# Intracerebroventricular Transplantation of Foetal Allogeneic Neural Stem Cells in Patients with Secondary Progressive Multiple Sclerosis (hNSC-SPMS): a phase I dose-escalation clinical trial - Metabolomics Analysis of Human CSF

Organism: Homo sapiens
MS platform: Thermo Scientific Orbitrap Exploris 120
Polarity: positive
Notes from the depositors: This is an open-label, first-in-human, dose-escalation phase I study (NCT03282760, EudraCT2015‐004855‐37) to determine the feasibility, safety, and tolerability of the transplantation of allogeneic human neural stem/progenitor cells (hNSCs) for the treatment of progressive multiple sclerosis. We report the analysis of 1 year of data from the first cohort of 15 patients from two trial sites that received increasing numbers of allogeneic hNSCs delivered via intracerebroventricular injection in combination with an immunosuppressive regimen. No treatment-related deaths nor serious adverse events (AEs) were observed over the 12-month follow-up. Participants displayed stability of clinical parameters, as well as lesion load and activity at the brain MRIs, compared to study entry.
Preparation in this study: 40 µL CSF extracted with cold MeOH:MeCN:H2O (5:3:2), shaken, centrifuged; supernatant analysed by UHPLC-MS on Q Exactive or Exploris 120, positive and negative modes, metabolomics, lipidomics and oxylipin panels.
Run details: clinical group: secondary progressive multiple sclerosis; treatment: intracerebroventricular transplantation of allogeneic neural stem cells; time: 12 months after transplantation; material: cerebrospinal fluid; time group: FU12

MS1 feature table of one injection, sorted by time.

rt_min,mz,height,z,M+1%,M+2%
1.97,283.1526,6.8e4,-,-,-
1.97,279.1564,5.1e4,-,-,-
1.97,697.4349,5.0e4,-,-,-
1.98,91.0575,2.0e5,-,-,-
1.98,520.3401,1.5e5,-,-,-
1.98,131.0887,1.2e5,-,-,-
1.98,223.1306,6.3e4,-,-,-
1.98,303.0584,5.7e4,-,-,-
1.98,172.0055,4.2e4,-,-,-
1.98,115.0731,6.1e5,-,-,-
1.98,363.2167,4.5e5,-,-,-
1.98,233.0785,3.8e5,-,-,-
1.98,99.0138,3.3e5,-,-,-
1.98,73.0468,3.0e5,-,-,-
1.98,207.0175,6.9e4,-,-,-
1.98,307.1516,6.6e4,-,-,-
1.98,153.1274,6.2e4,-,-,-
1.98,245.2111,5.7e4,-,-,-
1.98,337.1623,5.1e4,-,-,-
1.98,381.1886,3.9e4,-,-,-
1.98,426.2181,3.9e5,-,-,-
1.98,183.0781,2.9e5,-,-,-
1.98,179.0637,1.5e5,-,-,-
1.98,702.2141,1.1e5,-,-,-
1.98,217.0811,1.0e5,-,-,-
1.98,496.8209,8.9e4,-,-,-
1.98,703.2144,8.1e4,1,61,-
1.98,249.1096,6.2e4,-,-,-
1.98,704.5789,4.7e4,-,-,-
1.98,284.2948,4.7e4,-,-,-
1.99,230.2479,2.9e5,-,-,-
1.99,147.9837,1.9e5,-,-,-
1.99,103.9555,1.9e5,-,-,-
1.99,139.0754,9.2e4,-,-,-
1.99,129.1275,7.5e4,-,-,-
1.99,474.8073,7.0e4,-,-,-
1.99,305.1359,5.0e4,-,-,-
1.99,376.2021,2.0e5,-,-,-
1.99,452.7946,7.8e4,-,-,-
1.99,383.2042,7.7e4,-,-,-
1.99,430.7815,5.9e4,-,-,-
1.99,288.2897,4.8e4,-,-,-
1.99,241.1435,4.8e4,-,-,-
1.99,309.1675,4.1e4,-,-,-
2.00,161.0961,4.1e5,-,-,-
2.00,222.1464,1.2e5,-,-,-
2.00,200.1645,8.4e4,-,-,-
2.00,99.0806,8.2e4,-,-,-
2.00,309.2036,8.2e4,-,-,-
2.00,323.1465,6.8e4,-,-,-
2.00,171.1016,5.7e4,-,-,-
2.00,325.1623,5.3e4,-,-,-
2.00,369.2637,1.5e5,-,-,-
2.00,229.2162,1.3e5,-,-,-
2.00,272.2584,1.3e5,-,-,-
2.00,389.2511,1.1e5,-,-,-
2.00,295.1514,9.7e4,-,-,-
2.00,179.1066,5.1e4,-,-,-
2.01,151.1230,4.1e5,-,-,-
2.01,288.2533,6.6e4,-,-,-
2.01,152.0164,4.9e4,-,-,-
2.01,183.1379,4.6e4,-,-,-
2.01,207.1240,4.5e4,-,-,-
2.01,361.0796,5.5e5,-,-,-
2.01,300.2897,2.7e5,-,-,-
2.01,422.3113,2.3e5,1,33,-
2.01,230.1056,1.2e5,-,-,-
2.01,544.3464,7.3e4,-,-,-
2.01,229.1438,6.1e4,-,-,-
2.01,87.0806,4.0e4,-,-,-
2.02,629.1955,2.3e5,-,-,-
2.02,130.5334,2.2e5,-,-,-
2.02,171.1492,2.0e5,-,-,-
2.02,521.1184,2.0e5,1,45,-
2.02,113.0711,1.5e5,-,-,-
2.02,124.0870,9.3e4,-,-,-
2.02,631.1923,7.5e4,-,-,-
2.02,167.9985,7.2e4,-,-,-
2.02,113.5175,4.9e4,-,-,-
2.02,314.3417,4.6e4,-,-,-
2.02,335.1466,4.5e4,-,-,-
2.02,297.1671,1.5e5,-,-,-
2.02,491.0506,6.9e4,-,-,-
2.02,221.1147,6.8e4,-,-,-
2.02,351.1779,4.2e4,-,-,-
2.02,145.0760,4.2e5,1,9,-
2.02,137.1074,8.2e4,-,-,-
2.02,421.7716,4.5e4,-,-,-
2.02,383.2406,4.3e4,-,-,-
2.02,434.8073,4.2e4,-,-,-
2.02,183.9881,4.2e4,-,-,-
2.02,363.1780,4.2e4,-,-,-
2.02,393.1884,4.0e4,-,-,-
2.03,161.0813,3.8e5,-,-,-
2.03,112.5195,5.3e4,-,-,-
2.03,311.1465,5.2e4,-,-,-
2.03,119.0138,1.6e5,-,-,-
2.03,130.5217,1.5e5,-,-,-
2.03,199.1304,1.4e5,-,-,-
2.03,355.1323,1.1e5,-,-,-
2.03,562.1291,4.0e4,-,-,-
2.04,230.2478,2.4e5,-,-,-
2.04,543.1004,1.9e5,1,37,-
2.04,397.3327,1.6e5,-,-,-
2.04,263.1253,1.3e5,-,-,-
2.04,742.1964,1.2e5,-,-,-
2.04,397.3245,8.5e4,-,-,-
2.04,384.8266,6.9e4,-,-,-
2.04,453.1885,5.4e4,-,-,-
2.04,258.1701,5.2e4,-,-,-
2.04,279.0393,5.7e5,-,-,-
2.04,227.2006,2.6e5,-,-,-
2.04,267.1928,1.7e5,-,-,-
2.04,231.0933,8.1e4,-,-,-
2.04,237.1459,7.6e4,-,-,-
2.04,321.1671,7.5e4,-,-,-
2.04,420.2899,5.4e4,-,-,-
2.04,197.1536,4.8e4,-,-,-
2.05,415.0524,4.1e5,1,25,18
2.05,538.1449,3.7e5,1,44,27
2.05,357.0493,2.4e5,1,21,-
2.05,339.1415,4.9e4,-,-,-
2.05,179.1430,4.4e4,-,-,-
2.05,359.0285,4.3e4,-,-,-
2.05,141.0911,3.9e4,-,-,-
2.05,365.2775,6.9e5,-,-,-
2.05,413.2663,3.7e5,1,29,-
2.05,213.1418,1.8e5,-,-,-
2.05,780.2291,1.8e5,1,39,-
2.05,392.2877,1.2e5,-,-,-
2.05,338.2666,1.2e5,-,-,-
2.05,265.1408,1.0e5,-,-,-
2.05,258.2064,1.0e5,-,-,-
2.05,447.2930,9.3e4,-,-,-
2.05,271.1904,8.3e4,-,-,-
2.05,703.5754,8.3e4,-,-,-
2.05,804.2646,7.8e4,-,-,-
2.05,556.1725,7.5e4,-,-,-
2.05,523.1151,5.3e4,-,-,-
2.05,545.0972,5.2e4,-,-,-
2.05,800.6728,4.2e4,-,-,-
2.05,430.8404,3.9e4,-,-,-
2.06,209.1536,5.0e5,-,-,-
2.06,236.1621,2.3e5,-,-,-
2.06,398.3408,2.3e5,-,-,-
2.06,311.1828,1.7e5,-,-,-
2.06,635.1475,1.6e5,-,-,-
2.06,214.1801,1.2e5,-,-,-
2.06,433.2977,8.7e4,-,-,-
2.06,243.1591,6.6e4,-,-,-
2.06,351.2142,5.4e4,-,-,-
2.06,338.3418,5.4e4,-,-,-
2.06,375.2118,4.2e5,1,19,-
2.06,186.1308,3.1e5,-,-,-
2.06,406.3380,1.8e5,-,-,-
2.06,311.2203,5.8e4,-,-,-
2.07,779.2307,4.1e5,-,-,-
2.07,287.2216,9.0e4,-,-,-
2.07,125.0962,8.1e4,-,-,-
2.07,269.1387,7.7e4,-,-,-
2.07,209.1172,6.5e4,-,-,-
2.07,579.1745,5.0e4,-,-,-
2.07,302.3054,5.0e5,-,-,-
2.07,391.2844,4.9e5,-,-,-
2.07,213.6005,3.3e5,-,-,-
2.07,277.1282,2.8e5,-,-,-
2.07,741.1959,2.4e5,-,-,-
2.07,407.3461,1.9e5,-,-,-
2.07,443.1993,1.5e5,-,-,-
2.07,318.3003,1.4e5,-,-,-
2.07,228.2685,1.4e5,-,-,-
2.07,277.2162,1.3e5,-,-,-
2.07,234.1137,1.1e5,-,-,-
2.07,511.1870,1.0e5,-,-,-
2.07,385.1673,8.8e4,-,-,-
2.07,496.3399,8.6e4,-,-,-
2.07,185.1172,7.0e4,-,-,-
2.07,195.1379,6.4e4,-,-,-
2.07,277.1409,5.4e4,-,-,-
2.07,349.1985,5.1e4,-,-,-
2.07,206.5127,5.9e5,-,-,-
2.07,451.2305,4.5e5,-,-,-
2.07,387.2742,3.9e5,1,19,-
2.07,361.0362,3.6e5,-,-,-
2.07,299.0618,3.4e5,-,-,-
2.07,258.2792,2.8e5,-,-,-
2.07,340.0532,1.6e5,-,-,-
2.07,235.1304,1.5e5,-,-,-
2.07,322.0778,1.4e5,-,-,-
2.07,407.0417,1.3e5,-,-,-
2.07,341.0511,1.3e5,-,-,-
2.07,429.2485,1.2e5,-,-,-
2.07,327.1416,9.1e4,-,-,-
2.07,406.8397,8.8e4,-,-,-
2.07,412.0183,6.6e4,-,-,-
2.07,300.0611,6.1e4,-,-,-
2.07,355.2776,5.7e4,-,-,-
2.07,787.6691,5.3e4,-,-,-
2.07,301.0586,4.4e4,-,-,-
2.07,112.5196,4.3e4,-,-,-
2.07,285.2424,4.2e4,-,-,-
2.08,787.6048,1.2e5,-,-,-
2.08,256.2999,1.2e5,-,-,-
2.08,523.2517,1.1e5,-,-,-
2.08,370.9917,1.0e5,-,-,-
2.08,281.0510,9.5e4,-,-,-
2.08,316.2846,8.7e4,-,-,-
2.08,400.3379,5.9e4,2,59,-
2.08,801.1587,4.0e4,-,-,-
2.08,381.2250,4.0e4,-,-,-
2.08,928.2684,3.9e4,-,-,-
2.08,634.1510,2.4e5,-,-,-
2.08,199.1692,1.0e5,-,-,-
2.08,293.1722,7.5e4,-,-,-
2.08,371.3165,6.9e4,-,-,-
2.08,536.1656,6.8e4,-,-,-
2.08,75.0998,4.4e4,-,-,-
2.08,761.5892,4.1e4,-,-,-
2.09,309.0860,3.4e5,-,-,-
2.09,785.1844,2.1e5,-,-,-
2.09,161.0812,2.0e5,-,-,-
2.09,813.6208,9.7e4,-,-,-
2.09,743.1939,9.6e4,1,54,-
2.09,397.8345,8.8e4,-,-,-
2.09,300.2897,6.3e4,-,-,-
2.09,214.2529,5.2e4,-,-,-
2.09,291.1567,5.2e4,-,-,-
2.09,149.0233,3.5e5,-,-,-
2.09,798.1628,1.6e5,-,-,-
2.09,393.3302,9.7e4,-,-,-
2.09,336.3261,7.8e4,-,-,-
2.09,267.1956,4.4e4,-,-,-
2.10,633.1506,4.7e5,-,-,-
2.10,559.1316,3.5e5,-,-,-
2.10,99.0138,1.4e5,-,-,-
2.10,90.0085,1.1e5,-,-,-
2.10,800.1605,7.0e4,-,-,-
2.10,759.6382,6.7e4,-,-,-
2.10,307.1515,4.4e4,-,-,-
2.10,69.0446,4.3e4,-,-,-
2.10,270.3155,7.6e5,1,21,-
2.10,261.1098,6.6e5,1,13,-
2.10,195.0652,5.4e5,-,-,-
2.10,136.0216,2.2e5,-,-,-
2.10,398.8423,1.1e5,-,-,-
2.10,786.1838,7.7e4,1,40,-
2.10,393.2978,7.3e4,-,-,-
2.10,927.2697,6.7e4,-,-,-
2.10,249.1460,5.6e4,-,-,-
2.10,292.9290,5.5e4,-,-,-
2.10,257.1738,5.4e4,-,-,-
2.10,437.2147,5.4e4,-,-,-
2.10,163.0757,5.1e4,-,-,-
2.10,241.2163,4.4e4,-,-,-
2.11,435.2354,2.3e5,-,-,-
2.11,797.1622,2.3e5,-,-,-
2.11,113.0711,1.6e5,-,-,-
2.11,384.3249,1.4e5,-,-,-
2.11,799.1603,1.2e5,2,57,-
2.11,407.8476,1.1e5,2,32,-
2.11,411.2718,8.3e4,-,-,-
2.11,434.3058,7.3e4,-,-,-
2.11,328.3211,6.7e4,-,-,-
2.11,393.8318,5.9e4,-,-,-
2.11,610.1846,5.8e4,-,-,-
2.11,505.3350,5.7e4,-,-,-
2.11,421.7716,4.6e4,-,-,-
2.11,340.3574,3.9e4,-,-,-
2.11,688.1619,3.5e5,1,52,36
2.11,924.2705,2.0e5,1,78,-
2.11,374.3266,1.2e5,-,-,-
2.11,99.0139,1.2e5,-,-,-
2.11,155.1066,7.5e4,-,-,-
2.11,640.2315,7.4e4,-,-,-
2.11,335.2193,5.5e4,-,-,-
2.11,155.1430,4.2e4,-,-,-
2.11,383.2589,4.1e4,-,-,-
2.11,167.1066,1.1e5,-,-,-
2.11,193.1587,5.5e4,-,-,-
2.11,692.8349,3.9e4,-,-,-
2.11,285.2060,3.9e4,-,-,-
2.12,784.5860,6.7e4,-,-,-
2.12,395.2046,4.9e4,-,-,-
2.12,139.1118,3.9e4,-,-,-
2.12,270.9777,7.7e5,-,-,-
2.12,304.8943,7.3e5,-,-,-
2.12,498.9014,5.7e5,-,-,-
2.12,80.9479,5.5e5,-,-,-
2.12,218.9198,4.9e5,-,-,-
2.12,140.0683,4.6e5,-,-,-
2.12,811.6694,3.6e5,1,63,-
2.12,352.8976,3.3e5,-,-,-
2.12,420.8850,3.1e5,-,-,-
2.12,566.8888,3.1e5,-,-,-
2.12,372.8817,2.9e5,-,-,-
2.12,180.9898,2.9e5,-,-,-
2.12,786.6014,2.5e5,-,-,-
2.12,810.5994,2.3e5,1,57,-
2.12,440.8692,2.2e5,-,-,-
2.12,780.5519,2.1e5,1,51,-
2.12,835.6672,2.0e5,1,48,-
2.12,488.8726,2.0e5,-,-,-
2.12,464.1306,1.9e5,-,-,-
2.12,284.9101,1.6e5,-,-,-
2.12,181.9883,1.6e5,-,-,-
2.12,808.5838,1.5e5,1,82,-
2.12,186.9809,1.5e5,-,-,-
2.12,474.9403,1.5e5,-,-,-
2.12,377.0233,1.4e5,-,-,-
2.12,406.9526,1.4e5,-,-,-
2.12,634.8764,1.3e5,-,-,-
2.12,162.9070,1.1e5,-,-,-
2.12,556.8602,1.1e5,-,-,-
2.12,266.0871,1.0e5,-,-,-
2.12,807.6355,1.0e5,1,51,-
2.12,540.8897,1.0e5,-,-,-
2.12,354.8947,9.8e4,-,-,-
2.12,209.9461,9.2e4,-,-,-
2.12,508.8569,9.2e4,-,-,-
2.12,768.5885,8.5e4,-,-,-
2.12,818.6040,7.8e4,-,-,-
2.12,702.8640,7.5e4,-,-,-
2.12,384.9631,7.2e4,-,-,-
2.12,429.0887,6.4e4,-,-,-
2.12,542.9274,5.7e4,-,-,-
2.12,576.8444,5.5e4,-,-,-
2.12,490.8696,4.9e4,-,-,-
2.12,624.8476,4.9e4,-,-,-
2.12,550.8453,4.8e4,-,-,-
2.12,236.9981,4.5e4,-,-,-
2.13,788.6172,3.5e5,1,44,14
2.13,813.6855,3.5e5,1,67,18
2.13,833.6510,2.5e5,1,43,-
2.13,82.9450,2.2e5,-,-,-
2.13,249.0585,2.1e5,-,-,-
2.13,785.6536,2.0e5,1,53,-
2.13,834.5996,2.0e5,1,40,-
2.13,511.2305,1.6e5,-,-,-
2.13,265.0898,1.6e5,-,-,-
2.13,695.1148,1.3e5,1,40,-
2.13,325.1986,1.2e5,-,-,-
2.13,782.5694,1.2e5,1,36,-
2.13,760.5865,1.1e5,-,-,-
2.13,208.0317,1.1e5,-,-,-
2.13,183.9856,1.0e5,-,-,-
2.13,138.9954,1.0e5,-,-,-
2.13,472.9021,1.0e5,-,-,-
2.13,746.6068,9.9e4,1,61,-
2.13,139.9633,9.0e4,-,-,-
2.13,616.1770,8.0e4,1,37,-
2.13,226.0425,8.0e4,-,-,-
2.13,422.8822,7.9e4,-,-,-
2.13,281.1056,7.5e4,-,-,-
2.13,201.9910,7.2e4,-,-,-
2.13,744.5908,6.9e4,1,40,-
2.13,174.0292,6.8e4,-,-,-
2.13,265.0530,6.5e4,-,-,-
2.13,766.5736,4.6e4,-,-,-
2.13,565.0696,4.5e4,-,-,-
2.13,770.8515,4.4e4,-,-,-
2.13,725.5572,4.0e4,-,-,-
2.13,772.6220,4.0e4,-,-,-
2.13,298.0819,3.9e4,-,-,-
2.13,128.9043,3.9e4,-,-,-
2.13,693.1174,2.9e5,-,-,-
2.13,758.5699,2.8e5,1,56,-
2.13,812.6177,2.2e5,-,-,-
2.13,151.1230,1.8e5,-,-,-
2.13,298.1108,1.1e5,-,-,-
2.13,796.6221,9.7e4,1,68,-
2.13,272.2584,8.9e4,-,-,-
2.13,608.8771,8.0e4,-,-,-
2.13,429.0680,7.7e4,-,-,-
2.13,774.6015,5.0e4,-,-,-
2.14,313.2374,7.4e5,-,-,-
2.14,375.2119,5.6e5,1,23,-
2.14,151.1118,3.7e5,-,-,-
2.14,109.0650,2.4e5,-,-,-
2.14,443.1993,2.4e5,-,-,-
2.14,199.1805,6.6e4,-,-,-
2.14,185.1159,4.3e4,-,-,-
2.14,409.2562,7.2e5,1,21,-
2.14,301.0753,7.2e5,-,-,-
2.14,688.1620,2.7e5,-,-,-
2.14,241.0743,2.2e5,-,-,-
2.14,209.1536,1.9e5,-,-,-
2.14,258.2792,8.4e4,-,-,-
2.14,404.3007,8.1e4,-,-,-
2.14,151.0754,6.3e4,-,-,-
2.14,305.1723,5.9e4,-,-,-
2.14,691.1592,5.5e4,-,-,-
2.14,804.2646,5.3e4,-,-,-
2.14,631.1928,3.9e4,-,-,-
2.15,415.2116,6.9e5,-,-,-
2.15,341.1959,2.1e5,-,-,-
2.15,419.2406,1.7e5,-,-,-
2.15,694.1177,1.7e5,-,-,-
2.15,645.1870,1.6e5,1,46,37
2.15,215.1641,1.5e5,-,-,-
2.15,197.1536,9.0e4,-,-,-
